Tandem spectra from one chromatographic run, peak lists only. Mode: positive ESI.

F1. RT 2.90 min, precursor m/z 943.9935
335.190 178 | 389.067 117 | 441.728 142 | 475.234 126 | 522.980 139 | 692.869 120 | 696.870 126 | 743.109 65 | 805.036 136 | 853.092 74 | 888.095 142 | 944.000 1000

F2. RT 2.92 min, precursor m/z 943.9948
267.118 94 | 337.902 92 | 369.879 100 | 445.970 83 | 533.913 104 | 759.521 44 | 844.669 88 | 875.445 79 | 895.114 96 | 923.285 100 | 936.752 38 | 941.464 115 | 943.995 1000

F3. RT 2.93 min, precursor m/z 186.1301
107.055 171 | 127.091 275 | 146.111 234 | 163.115 476 | 171.057 144 | 181.127 515 | 186.132 1000

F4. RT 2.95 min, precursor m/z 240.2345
95.080 769 | 150.128 1000 | 205.121 769 | 217.027 712 | 224.174 961

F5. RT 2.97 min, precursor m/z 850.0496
139.048 71 | 224.893 68 | 266.926 59 | 309.962 57 | 355.974 85 | 390.925 62 | 431.945 104 | 441.996 77 | 447.978 53 | 449.953 60 | 543.973 59 | 552.730 51 | 561.197 51 | 635.972 61 | 655.968 81 | 675.984 55 | 676.991 51 | 808.008 1000 | 808.989 180 | 810.039 78 | 848.066 62 | 850.050 477

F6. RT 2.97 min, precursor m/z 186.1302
95.016 173 | 127.091 164 | 140.068 213 | 145.106 124 | 153.963 156 | 163.117 1000 | 164.125 231 | 167.043 173 | 167.109 196 | 181.132 167 | 181.949 161 | 186.130 718

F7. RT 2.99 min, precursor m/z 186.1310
127.092 141 | 135.084 131 | 163.116 486 | 168.147 107 | 170.059 107 | 176.022 105 | 181.122 129 | 181.940 40 | 181.957 50 | 186.129 1000

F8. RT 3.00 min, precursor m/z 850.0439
175.996 82 | 227.924 93 | 245.935 65 | 271.940 92 | 299.960 61 | 317.948 165 | 320.920 103 | 339.939 75 | 359.946 75 | 386.969 123 | 537.079 70 | 543.940 110 | 552.010 63 | 583.973 79 | 641.214 102 | 664.707 65 | 675.824 70 | 675.961 125 | 698.069 68 | 808.006 1000 | 808.999 114 | 850.042 289

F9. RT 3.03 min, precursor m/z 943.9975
174.034 31 | 287.094 80 | 342.141 58 | 402.921 51 | 432.059 61 | 599.040 37 | 599.085 61 | 650.925 38 | 667.102 53 | 700.863 47 | 758.893 48 | 777.835 44 | 828.351 35 | 829.836 35 | 943.995 1000

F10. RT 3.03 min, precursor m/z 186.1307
163.115 1000 | 170.075 111 | 182.128 119 | 186.132 992

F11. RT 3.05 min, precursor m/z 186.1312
98.065 344 | 117.075 253 | 121.107 321 | 127.076 326 | 158.118 303 | 161.101 235 | 163.015 326 | 163.116 882 | 181.111 195 | 186.129 1000

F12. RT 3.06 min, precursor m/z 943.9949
337.102 119 | 351.253 108 | 410.993 165 | 413.263 89 | 429.020 126 | 452.960 89 | 509.052 89 | 514.887 112 | 559.906 103 | 636.849 30 | 640.842 78 | 647.846 108 | 650.795 110 | 656.891 85 | 716.798 62 | 842.925 96 | 943.985 1000

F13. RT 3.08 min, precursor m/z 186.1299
87.027 97 | 99.063 69 | 114.961 74 | 127.089 101 | 145.105 117 | 160.029 119 | 163.115 1000 | 170.058 123 | 181.012 92 | 181.118 296 | 182.128 146 | 182.153 31

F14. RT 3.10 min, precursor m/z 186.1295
87.057 113 | 127.092 102 | 136.081 141 | 145.098 118 | 163.114 1000 | 164.114 118 | 169.118 79 | 181.112 155 | 181.129 180 | 186.129 825

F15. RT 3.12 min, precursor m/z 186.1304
79.021 100 | 123.077 108 | 127.101 77 | 163.116 1000 | 169.142 102 | 181.122 82 | 186.133 489

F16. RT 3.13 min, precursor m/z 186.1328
122.018 293 | 128.105 45 | 145.102 459 | 146.102 198 | 149.002 293 | 163.112 368 | 167.075 190 | 179.958 277 | 181.127 711 | 186.130 1000

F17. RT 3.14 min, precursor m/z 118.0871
118.011 90 | 118.089 1000

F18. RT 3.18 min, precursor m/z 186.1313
93.036 192 | 145.107 206 | 153.051 189 | 157.146 214 | 163.110 463 | 164.121 267 | 167.117 231 | 169.092 171 | 181.123 342 | 186.129 1000

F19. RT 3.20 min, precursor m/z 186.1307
89.037 155 | 127.095 197 | 145.100 193 | 157.136 159 | 163.025 193 | 163.116 883 | 164.023 242 | 164.118 220 | 181.127 371 | 181.954 129 | 186.131 1000

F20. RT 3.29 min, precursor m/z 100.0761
88.025 109 | 100.078 1000

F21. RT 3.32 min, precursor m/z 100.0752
97.445 41 | 100.077 1000

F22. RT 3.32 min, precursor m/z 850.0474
139.085 140 | 175.979 119 | 225.943 91 | 246.926 95 | 319.938 168 | 359.930 91 | 379.019 134 | 391.246 121 | 431.951 108 | 450.805 95 | 451.955 110 | 469.949 91 | 471.965 86 | 476.003 131 | 530.791 88 | 543.970 106 | 563.977 198 | 675.985 194 | 808.010 1000 | 809.013 181 | 809.973 97 | 850.044 659

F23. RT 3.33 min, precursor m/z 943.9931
253.110 77 | 263.129 219 | 287.128 170 | 370.939 206 | 738.106 45 | 744.835 113 | 943.992 1000

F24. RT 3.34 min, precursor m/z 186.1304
99.067 328 | 103.056 163 | 116.070 173 | 144.995 110 | 145.100 220 | 163.116 832 | 164.121 108 | 171.097 126 | 181.126 399 | 182.127 152 | 186.128 1000

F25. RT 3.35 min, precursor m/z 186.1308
117.075 62 | 127.095 118 | 128.102 79 | 162.099 96 | 163.115 554 | 164.118 70 | 164.839 34 | 181.127 250 | 186.129 1000

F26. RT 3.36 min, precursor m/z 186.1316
109.062 222 | 123.079 168 | 127.093 370 | 128.096 177 | 136.096 218 | 143.993 187 | 145.107 528 | 163.116 797 | 164.120 158 | 165.110 177 | 181.130 288 | 181.962 237 | 186.129 1000

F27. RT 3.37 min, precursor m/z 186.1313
75.025 103 | 79.020 109 | 99.062 74 | 118.961 83 | 118.999 76 | 140.124 99 | 145.101 369 | 146.107 103 | 163.088 118 | 163.113 660 | 164.114 151 | 169.088 283 | 181.125 283 | 181.951 136 | 182.119 97 | 186.133 1000

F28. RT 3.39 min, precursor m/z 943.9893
286.934 75 | 291.959 32 | 300.918 165 | 370.848 84 | 425.980 90 | 477.048 84 | 726.949 61 | 841.029 122 | 852.253 107 | 943.995 1000

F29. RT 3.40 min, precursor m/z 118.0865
118.063 120 | 118.085 1000

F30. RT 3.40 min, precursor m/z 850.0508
232.926 104 | 247.928 120 | 299.929 99 | 382.949 76 | 388.990 79 | 411.939 73 | 434.822 69 | 436.908 73 | 451.951 76 | 527.067 62 | 543.969 75 | 560.178 75 | 563.965 186 | 607.954 73 | 635.973 91 | 656.994 66 | 675.980 244 | 676.993 69 | 678.007 93 | 705.095 69 | 807.996 1000 | 850.053 412

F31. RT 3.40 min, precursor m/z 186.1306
89.038 106 | 107.056 92 | 145.103 27 | 146.107 50 | 146.954 21 | 147.082 63 | 163.113 694 | 163.943 80 | 164.126 82 | 169.086 67 | 181.123 149 | 182.127 35 | 186.131 1000

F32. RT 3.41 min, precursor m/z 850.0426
221.953 42 | 299.922 59 | 308.158 51 | 317.938 43 | 320.927 62 | 329.987 43 | 348.968 62 | 431.969 71 | 442.178 65 | 469.959 61 | 482.868 47 | 502.931 50 | 563.974 120 | 604.684 46 | 655.974 123 | 675.990 109 | 700.738 42 | 754.115 41 | 807.999 1000 | 809.004 107 | 809.999 101 | 850.048 245

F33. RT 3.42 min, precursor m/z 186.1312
103.061 79 | 127.098 45 | 128.099 84 | 144.999 112 | 145.107 114 | 146.109 61 | 161.096 69 | 162.963 41 | 163.116 1000 | 164.120 187 | 167.102 65 | 181.130 269 | 181.959 136 | 186.131 289

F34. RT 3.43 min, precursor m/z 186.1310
127.091 75 | 139.111 50 | 145.102 40 | 146.102 78 | 163.116 650 | 164.112 83 | 180.025 55 | 181.122 312 | 186.129 1000

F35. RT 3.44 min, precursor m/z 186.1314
93.037 121 | 99.062 124 | 121.069 99 | 145.106 147 | 163.116 712 | 164.113 200 | 164.161 24 | 167.101 85 | 181.128 241 | 181.959 91 | 182.129 77 | 186.130 1000

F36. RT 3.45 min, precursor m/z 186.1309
109.069 96 | 111.081 90 | 115.057 110 | 127.089 76 | 145.097 59 | 146.105 87 | 157.136 108 | 163.112 583 | 164.110 70 | 168.118 52 | 181.126 317 | 186.131 1000

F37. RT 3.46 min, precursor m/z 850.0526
227.931 115 | 267.013 50 | 268.005 74 | 270.911 89 | 319.938 83 | 320.923 79 | 340.984 55 | 346.970 53 | 357.946 100 | 360.942 62 | 425.179 64 | 543.948 68 | 563.985 57 | 570.036 62 | 583.975 64 | 650.893 51 | 675.944 100 | 675.991 89 | 807.999 1000 | 808.420 58 | 809.019 145 | 809.989 67

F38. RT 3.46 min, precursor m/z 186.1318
79.024 83 | 89.042 94 | 127.080 73 | 128.101 108 | 143.959 69 | 145.101 68 | 163.116 1000 | 163.945 77 | 164.117 110 | 181.128 126 | 182.180 32 | 186.129 781

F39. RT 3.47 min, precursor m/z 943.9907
345.142 102 | 468.918 118 | 482.956 153 | 502.846 93 | 536.898 179 | 592.782 102 | 745.828 73 | 770.945 169 | 773.056 42 | 782.973 89 | 943.986 1000

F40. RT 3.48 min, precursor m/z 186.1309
85.099 73 | 107.051 49 | 123.119 46 | 127.089 61 | 131.978 42 | 145.104 256 | 163.115 753 | 164.116 106 | 181.123 268 | 182.116 74 | 186.130 1000

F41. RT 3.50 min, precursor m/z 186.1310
107.053 67 | 125.066 168 | 127.094 122 | 145.103 87 | 158.156 101 | 163.117 933 | 164.122 136 | 168.106 75 | 181.123 355 | 181.957 89 | 186.130 1000

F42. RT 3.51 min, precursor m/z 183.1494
125.021 149 | 156.137 198 | 159.971 188 | 162.006 107 | 167.074 102 | 177.971 130 | 183.147 1000

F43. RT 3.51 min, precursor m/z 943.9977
395.001 692 | 502.369 866 | 603.008 538 | 685.956 654 | 752.821 1000 | 927.062 462 | 941.355 904 | 942.000 442

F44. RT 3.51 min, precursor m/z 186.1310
127.097 213 | 128.098 72 | 139.080 112 | 145.106 267 | 147.107 48 | 157.085 72 | 163.113 886 | 164.120 236 | 167.025 76 | 180.018 81 | 181.123 339 | 182.232 34 | 186.131 1000

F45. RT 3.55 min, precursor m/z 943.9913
278.901 144 | 287.172 150 | 378.871 134 | 471.089 153 | 474.844 100 | 507.958 162 | 551.967 141 | 647.966 34 | 685.964 206 | 702.953 34 | 705.760 72 | 841.154 94 | 850.827 91 | 944.004 1000

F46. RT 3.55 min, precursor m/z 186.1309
93.036 48 | 115.058 68 | 127.092 181 | 145.098 72 | 157.959 44 | 163.114 841 | 164.119 51 | 165.116 77 | 167.105 79 | 167.148 42 | 181.124 228 | 182.128 52 | 186.133 1000

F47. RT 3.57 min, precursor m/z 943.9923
96.923 207 | 232.994 186 | 335.708 68 | 381.031 102 | 498.910 169 | 501.982 163 | 530.939 64 | 585.076 51 | 589.012 139 | 602.906 95 | 650.029 125 | 673.909 51 | 706.044 153 | 742.871 129 | 746.859 68 | 824.979 119 | 854.988 169 | 863.612 112 | 941.913 271 | 943.986 1000

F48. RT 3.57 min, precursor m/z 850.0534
167.968 81 | 231.913 112 | 246.919 110 | 257.977 101 | 319.952 83 | 328.968 83 | 339.934 64 | 340.923 69 | 348.989 88 | 355.952 64 | 429.958 98 | 452.941 112 | 492.944 79 | 543.957 81 | 564.969 81 | 583.987 69 | 655.970 133 | 656.961 132 | 675.948 142 | 675.988 110 | 808.006 1000 | 809.003 172

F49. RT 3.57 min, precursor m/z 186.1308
95.015 48 | 99.069 82 | 127.094 206 | 136.089 62 | 139.076 72 | 145.109 120 | 146.107 50 | 163.115 1000 | 164.111 41 | 181.121 248 | 182.134 52 | 186.133 543

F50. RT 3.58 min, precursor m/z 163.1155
129.054 203 | 159.959 223 | 163.116 1000

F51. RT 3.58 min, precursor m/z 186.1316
89.067 40 | 99.063 203 | 109.068 161 | 125.094 83 | 127.095 440 | 143.087 104 | 145.103 238 | 163.114 925 | 164.117 142 | 181.126 146 | 186.131 1000

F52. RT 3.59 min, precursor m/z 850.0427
226.004 86 | 249.980 64 | 252.959 95 | 256.964 64 | 268.955 73 | 297.920 147 | 337.946 68 | 343.682 99 | 388.976 80 | 411.942 70 | 431.949 65 | 441.989 102 | 449.962 86 | 515.962 76 | 543.957 83 | 655.975 140 | 675.975 132 | 676.011 86 | 679.005 71 | 695.997 92 | 807.999 1000 | 809.011 160

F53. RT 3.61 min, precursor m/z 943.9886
302.886 109 | 372.922 68 | 477.850 63 | 486.834 136 | 507.922 68 | 619.073 72 | 694.865 70 | 748.280 63 | 772.084 120 | 943.984 1000

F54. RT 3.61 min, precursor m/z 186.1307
89.042 66 | 115.057 43 | 117.075 54 | 125.062 109 | 127.096 54 | 127.977 54 | 145.103 58 | 163.114 1000 | 164.118 125 | 167.145 38 | 181.122 205 | 182.127 65 | 186.129 962

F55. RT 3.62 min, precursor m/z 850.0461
173.077 109 | 227.001 67 | 227.930 152 | 256.967 132 | 319.934 175 | 324.919 68 | 360.927 71 | 390.154 81 | 409.950 75 | 436.941 67 | 515.965 81 | 543.963 84 | 563.965 143 | 583.973 67 | 652.979 73 | 675.981 267 | 696.008 105 | 807.996 1000 | 809.003 233 | 809.472 87 | 809.993 117 | 850.045 462

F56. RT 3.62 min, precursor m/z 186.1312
93.039 53 | 100.060 70 | 115.989 87 | 127.092 153 | 145.102 90 | 157.136 63 | 163.114 853 | 164.123 72 | 169.048 61 | 181.116 160 | 181.950 61 | 182.125 82 | 186.130 1000

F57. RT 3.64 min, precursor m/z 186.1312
117.068 42 | 121.070 44 | 127.093 68 | 141.092 52 | 145.105 140 | 146.109 46 | 149.084 64 | 158.147 48 | 162.095 70 | 163.114 824 | 164.119 84 | 167.113 41 | 170.059 35 | 181.124 67 | 182.129 89 | 186.132 1000

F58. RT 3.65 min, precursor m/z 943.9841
626.886 74 | 680.898 86 | 709.690 74 | 742.909 113 | 790.016 119 | 838.722 104 | 943.993 1000

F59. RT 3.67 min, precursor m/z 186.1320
99.060 64 | 101.076 77 | 107.055 104 | 127.091 82 | 145.104 210 | 163.117 901 | 167.853 29 | 170.055 93 | 177.128 66 | 181.126 454 | 186.131 1000

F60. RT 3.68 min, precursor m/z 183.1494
95.020 205 | 106.075 244 | 108.051 196 | 116.006 211 | 137.044 244 | 139.116 265 | 148.969 223 | 156.117 135 | 156.138 816 | 159.972 614 | 183.151 1000

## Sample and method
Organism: Homo sapiens
Acquired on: maXis
Sample: a blank or control run
Study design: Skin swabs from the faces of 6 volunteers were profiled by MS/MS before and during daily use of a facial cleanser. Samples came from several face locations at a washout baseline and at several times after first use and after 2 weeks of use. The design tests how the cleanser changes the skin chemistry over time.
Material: facial skin swab
Dataset: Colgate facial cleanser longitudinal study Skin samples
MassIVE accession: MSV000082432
